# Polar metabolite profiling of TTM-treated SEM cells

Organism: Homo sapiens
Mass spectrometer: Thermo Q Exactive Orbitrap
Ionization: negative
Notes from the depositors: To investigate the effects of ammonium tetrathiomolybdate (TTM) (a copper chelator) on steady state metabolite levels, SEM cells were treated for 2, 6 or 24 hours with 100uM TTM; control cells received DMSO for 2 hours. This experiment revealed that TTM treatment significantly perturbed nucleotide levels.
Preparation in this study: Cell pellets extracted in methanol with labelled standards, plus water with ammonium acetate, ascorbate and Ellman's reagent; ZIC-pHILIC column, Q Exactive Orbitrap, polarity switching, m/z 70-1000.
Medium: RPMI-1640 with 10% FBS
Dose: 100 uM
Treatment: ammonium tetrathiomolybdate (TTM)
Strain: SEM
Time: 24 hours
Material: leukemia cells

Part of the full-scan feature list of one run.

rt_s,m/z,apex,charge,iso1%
664,179.019,1.7e6,-,-
664,423.077,1.2e6,-,-
664,479.047,8.0e5,-,-
664,218.030,5.7e5,-,-
664,203.067,5.4e5,-,-
664,551.068,4.3e5,-,-
664,248.049,4.3e5,-,-
664,230.030,3.6e5,-,-
664,124.040,3.2e5,-,-
664,274.056,2.3e5,-,-
664,390.067,2.2e5,-,-
664,123.009,2.1e5,-,-
664,388.965,2.0e5,-,-
664,297.882,2.0e5,-,-
666,467.048,7.1e5,-,-
666,348.057,4.9e5,-,-
666,437.093,2.8e5,-,-
666,178.992,2.8e5,-,-
666,255.014,2.7e5,-,-
666,178.007,2.5e5,-,-
666,193.007,2.1e5,-,-
667,242.030,2.6e6,-,-
667,260.041,1.5e6,-,-
667,270.025,1.2e6,-,-
667,252.044,3.1e5,-,-
667,394.030,2.9e5,-,-
667,157.014,2.5e5,-,-
667,231.062,2.4e5,-,-
667,507.043,2.4e5,-,-
667,259.984,2.1e5,-,-
668,262.056,3.2e6,1,12
668,267.035,3.0e6,1,9
668,395.027,1.3e6,-,-
668,332.062,1.1e6,-,-
668,381.048,8.4e5,-,-
668,483.043,8.3e5,-,-
668,436.041,4.2e5,-,-
668,156.030,3.0e5,-,-
668,521.058,2.9e5,-,-
668,361.059,2.9e5,-,-
668,525.052,2.8e5,-,-
668,407.094,2.7e5,-,-
668,355.088,2.6e5,-,-
668,424.081,2.4e5,-,-
668,458.039,2.3e5,-,-
668,259.009,2.1e5,-,-
669,363.057,2.6e6,1,14
669,261.948,1.3e6,-,-
669,228.996,1.2e6,-,-
669,351.056,9.1e5,-,-
669,444.077,3.0e5,-,-
669,322.077,2.5e5,-,-
669,213.040,2.3e5,-,-
669,404.083,2.3e5,-,-
669,171.066,2.3e5,-,-
669,344.062,2.2e5,-,-
669,426.954,2.2e5,-,-
669,371.062,2.1e5,-,-
670,465.032,1.3e6,-,-
670,329.051,1.3e6,-,-
670,464.036,3.5e5,-,-
670,241.011,3.3e5,-,-
670,381.067,3.2e5,-,-
670,108.004,2.0e5,-,-
671,366.067,8.8e5,-,-
671,177.040,8.2e5,-,-
671,395.083,7.2e5,-,-
671,557.081,4.6e5,-,-
671,189.004,3.5e5,-,-
671,367.051,2.5e5,-,-
673,288.917,2.8e5,-,-
673,169.098,2.0e5,-,-
674,118.993,1.1e6,-,-
674,118.991,5.1e5,-,-
674,303.083,4.1e5,-,-
674,362.072,2.7e5,-,-
674,425.093,2.4e5,-,-
674,374.072,2.3e5,-,-
674,571.076,2.1e5,-,-
675,303.999,1.2e6,-,-
675,101.004,5.6e5,-,-
675,385.098,4.4e5,-,-
675,258.025,4.0e5,-,-
676,304.011,4.7e5,-,-
677,219.031,6.1e5,-,-
677,282.957,3.5e5,-,-
678,206.030,1.8e6,-,-
678,134.046,1.1e6,-,-
678,264.024,4.4e5,-,-
678,249.997,3.8e5,-,-
678,184.985,3.4e5,-,-
678,426.021,3.0e5,-,-
678,139.040,2.8e5,-,-
678,162.040,2.5e5,-,-
678,288.072,2.2e5,-,-
680,101.005,1.5e6,-,-
680,368.976,1.4e6,-,-
680,192.981,1.3e6,-,-
680,260.986,9.6e5,-,-
680,349.002,5.8e5,-,-
680,360.057,5.7e5,-,-
680,446.954,5.7e5,-,-
680,333.026,4.5e5,-,-
680,100.009,3.4e5,-,-
680,350.965,3.4e5,-,-
680,314.948,2.8e5,-,-
680,96.009,2.7e5,-,-
680,283.009,2.4e5,-,-
680,469.063,2.3e5,-,-
680,222.972,2.3e5,-,-
680,330.046,2.1e5,-,-
681,159.010,3.2e6,-,-
681,118.994,2.5e6,-,-
681,334.021,1.4e6,-,-
681,202.004,1.3e6,-,-
681,365.017,1.2e6,-,-
681,144.995,8.3e5,-,-
681,158.014,7.6e5,-,-
681,140.980,6.6e5,-,-
681,74.001,4.6e5,-,-
681,314.051,4.3e5,-,-
681,236.970,3.7e5,-,-
681,492.953,2.8e5,-,-
681,409.062,2.3e5,-,-
681,284.041,2.2e5,-,-
682,116.983,1.3e6,-,-
682,293.032,6.3e5,-,-
682,364.020,3.3e5,-,-
682,270.958,2.8e5,-,-
682,452.048,2.1e5,-,-
682,394.043,2.1e5,-,-
682,241.035,2.1e5,-,-
683,262.025,1.0e6,-,-
683,290.019,9.1e5,-,-
683,375.037,4.7e5,-,-
683,76.012,4.1e5,-,-
683,403.032,3.6e5,-,-
683,143.998,3.3e5,-,-
683,404.027,3.3e5,-,-
683,404.937,2.4e5,-,-
683,420.078,2.3e5,-,-
683,300.949,2.1e5,-,-
684,335.073,1.4e6,1,14
684,359.073,4.2e5,-,-
684,364.032,2.9e5,-,-
684,383.083,2.5e5,-,-
685,304.039,6.8e5,-,-
685,239.004,5.8e5,-,-
685,143.071,2.8e5,-,-
687,300.036,1.0e6,-,-
687,212.020,6.7e5,-,-
687,259.022,5.7e5,-,-
687,252.998,5.1e5,-,-
687,157.087,2.4e5,-,-
687,344.062,2.3e5,-,-
687,379.088,2.1e5,-,-
687,107.999,2.1e5,-,-
688,334.046,1.9e6,-,-
688,201.004,1.5e6,-,-
688,292.019,3.8e5,-,-
688,288.917,2.0e5,-,-
689,292.067,6.2e5,-,-
689,344.008,4.0e5,-,-
690,345.046,1.6e6,1,16
690,343.030,8.9e5,-,-
690,407.027,7.0e5,-,-
690,351.018,3.3e5,-,-
690,495.042,2.7e5,-,-
690,211.024,2.6e5,-,-
690,371.083,2.5e5,-,-
690,439.072,2.2e5,-,-
690,448.969,2.2e5,-,-
690,250.028,2.2e5,-,-
691,168.981,7.7e5,-,-
691,439.034,7.6e5,-,-
691,261.061,3.2e5,-,-
691,144.030,2.7e5,-,-
691,127.999,2.7e5,-,-
691,440.997,2.6e5,-,-
691,237.999,2.6e5,-,-
691,306.083,2.3e5,-,-
691,394.991,2.3e5,-,-
691,385.041,2.1e5,-,-
691,292.037,2.1e5,-,-
692,87.009,1.5e6,-,-
692,100.988,1.4e6,-,-
692,301.056,6.1e5,-,-
692,364.051,5.1e5,-,-
692,450.088,3.8e5,-,-
692,465.069,2.8e5,-,-
692,370.992,2.1e5,-,-
694,395.027,2.3e6,1,16
694,424.041,1.7e6,-,-
694,381.048,1.1e6,-,-
694,352.981,5.8e5,-,-
694,308.062,5.3e5,-,-
694,417.052,4.2e5,-,-
694,157.014,3.4e5,-,-
694,163.113,2.9e5,-,-
694,366.036,2.9e5,-,-
694,275.021,2.5e5,-,-
694,329.927,2.5e5,-,-
694,390.067,2.5e5,-,-
694,380.052,2.4e5,-,-
694,185.020,2.3e5,-,-
695,88.985,1.7e6,-,-
695,426.057,1.4e6,-,-
695,441.049,1.3e6,-,-
695,396.046,1.0e6,-,-
695,276.072,1.0e6,-,-
695,394.031,5.6e5,-,-
695,338.966,4.7e5,-,-
695,206.960,4.6e5,-,-
695,289.996,2.8e5,-,-
695,383.063,2.5e5,-,-
695,183.004,2.4e5,-,-
695,227.201,2.1e5,-,-
696,250.950,3.1e6,1,6
696,303.999,2.7e6,-,-
696,367.032,1.3e6,-,-
696,161.026,1.1e6,-,-
696,323.006,6.2e5,-,-
696,113.024,5.7e5,-,-
696,497.058,5.6e5,-,-
696,377.017,4.9e5,-,-
696,244.014,4.3e5,-,-
696,392.976,3.4e5,-,-
696,230.975,3.3e5,-,-
696,424.054,3.0e5,-,-
696,173.026,3.0e5,-,-
696,457.023,2.7e5,-,-
696,416.943,2.4e5,-,-
697,147.030,3.3e6,1,6
697,328.927,2.4e6,-,-
697,134.975,6.5e5,-,-
697,128.968,4.6e5,-,-
697,388.948,4.2e5,-,-
697,144.945,3.8e5,-,-
697,162.004,3.0e5,-,-
697,322.010,2.7e5,-,-
697,303.072,2.6e5,-,-
697,234.030,2.3e5,-,-
698,322.971,2.6e6,-,-
698,336.057,1.3e6,-,-
698,245.010,1.2e6,-,-
698,232.014,1.1e6,-,-
698,110.970,1.0e6,-,-
698,418.959,8.5e5,-,-
698,340.982,7.8e5,-,-
698,215.983,5.0e5,-,-
698,411.039,3.5e5,-,-
698,191.036,3.4e5,-,-
698,200.952,2.7e5,-,-
698,160.030,2.5e5,-,-
698,305.061,2.4e5,-,-
698,207.051,2.3e5,-,-
698,232.939,2.2e5,-,-
699,299.916,3.0e6,1,25
699,221.939,2.5e6,-,-
699,276.004,2.0e6,-,-
699,216.979,1.7e6,-,-
699,261.005,1.4e6,-,-
699,203.983,1.1e6,-,-
699,443.013,7.9e5,-,-
699,149.954,7.9e5,-,-
699,362.993,7.4e5,-,-
699,178.983,7.0e5,-,-
699,290.947,6.1e5,-,-
699,114.984,5.4e5,-,-
699,413.002,2.8e5,-,-
699,158.009,2.6e5,-,-
699,284.041,2.5e5,-,-
699,406.043,2.4e5,-,-
699,439.052,2.2e5,-,-
701,300.913,2.2e6,-,-
701,226.932,1.7e6,-,-
701,154.947,1.1e6,-,-
701,235.026,1.1e6,-,-
701,376.894,1.0e6,-,-
701,241.994,5.7e5,-,-
701,310.971,5.3e5,-,-
701,186.969,4.6e5,-,-
701,494.078,3.9e5,-,-
701,260.009,3.8e5,-,-
701,611.146,3.0e5,-,-
701,165.034,3.0e5,-,-
701,256.046,2.9e5,-,-
701,617.152,2.5e5,-,-
702,321.008,8.2e5,-,-
702,353.053,7.2e5,-,-
702,288.036,5.7e5,-,-
702,88.965,4.4e5,-,-
702,186.965,3.2e5,-,-
702,300.075,3.0e5,-,-
702,323.973,2.9e5,-,-
702,304.011,2.5e5,-,-
703,131.998,9.4e5,-,-
703,202.941,7.4e5,-,-
703,306.925,4.6e5,-,-
703,257.981,4.3e5,-,-
703,290.997,2.5e5,-,-
703,88.976,2.0e5,-,-
704,90.992,3.2e6,-,-
704,88.980,4.6e5,-,-
704,88.995,3.5e5,-,-
705,282.957,4.2e5,-,-
705,88.966,3.9e5,-,-
705,323.042,3.9e5,-,-
705,402.995,2.3e5,-,-
705,377.894,2.2e5,-,-
705,170.009,2.1e5,-,-
705,216.939,2.1e5,-,-
706,482.961,3.0e6,1,10
706,200.965,1.2e6,-,-
706,100.988,8.2e5,-,-
706,276.987,3.0e5,-,-
706,246.061,2.7e5,-,-
706,338.072,2.5e5,-,-
706,333.082,2.5e5,-,-
706,339.035,2.5e5,-,-
706,260.992,2.2e5,-,-
708,209.975,8.4e5,-,-
708,220.018,8.2e5,-,-
708,89.011,4.2e5,-,-
708,185.009,3.7e5,-,-
708,240.998,2.3e5,-,-
708,332.062,2.3e5,-,-
709,425.093,6.1e5,-,-
709,100.040,2.4e5,-,-
709,96.009,2.1e5,-,-
710,247.057,3.1e5,-,-
710,191.010,3.0e5,-,-
711,210.972,3.3e6,-,-
711,278.051,1.1e6,-,-
711,363.093,5.1e5,-,-
711,312.942,3.1e5,-,-
711,392.083,3.1e5,-,-
711,297.046,2.5e5,-,-
711,281.996,2.4e5,-,-
712,138.970,1.7e6,-,-
712,282.993,8.4e5,-,-
712,312.007,6.3e5,-,-
712,442.017,4.5e5,-,-
712,140.983,3.4e5,-,-
712,204.999,2.0e5,-,-
714,264.035,3.4e5,-,-
714,219.051,2.1e5,-,-
715,328.979,2.8e5,-,-
715,437.093,2.8e5,-,-
716,380.083,1.4e6,-,-
716,214.035,8.6e5,-,-
716,88.986,7.2e5,-,-
716,235.009,4.0e5,-,-
716,243.050,3.2e5,-,-
716,170.993,3.1e5,-,-
716,269.040,2.4e5,-,-
716,404.083,2.2e5,-,-
716,153.993,2.2e5,-,-
716,365.993,2.0e5,-,-
717,287.004,4.0e5,-,-
717,336.093,3.6e5,-,-
717,208.937,3.4e5,-,-
717,322.077,2.6e5,-,-
717,194.927,2.3e5,-,-
717,145.050,2.3e5,-,-
718,96.960,2.4e6,-,-
718,186.004,4.9e5,-,-
718,274.056,4.2e5,-,-
718,216.909,3.4e5,-,-
718,118.942,3.4e5,-,-
719,271.009,3.2e6,1,10
719,198.004,1.5e6,1,9
719,318.046,1.5e6,1,15
719,174.040,9.0e5,-,-
719,234.025,6.1e5,-,-
719,142.014,3.4e5,-,-
719,246.025,2.8e5,-,-
719,370.078,2.4e5,-,-
719,327.056,2.2e5,-,-
719,381.086,2.2e5,-,-
721,246.990,1.8e6,-,-
721,311.004,7.9e5,-,-
721,335.006,6.9e5,-,-
721,142.051,2.7e5,-,-
721,88.992,2.6e5,-,-
721,197.976,2.0e5,-,-
722,335.061,1.3e6,-,-
722,481.977,1.1e6,-,-
722,287.953,6.9e5,-,-
722,319.067,3.2e5,-,-
722,275.022,3.0e5,-,-
722,289.949,2.6e5,-,-
722,134.047,2.1e5,-,-
723,173.009,3.1e6,1,8
723,131.035,1.7e6,-,-
723,88.991,1.2e6,-,-
723,270.938,6.0e5,-,-
723,85.029,5.4e5,-,-
723,366.927,4.9e5,-,-
723,189.040,4.5e5,-,-
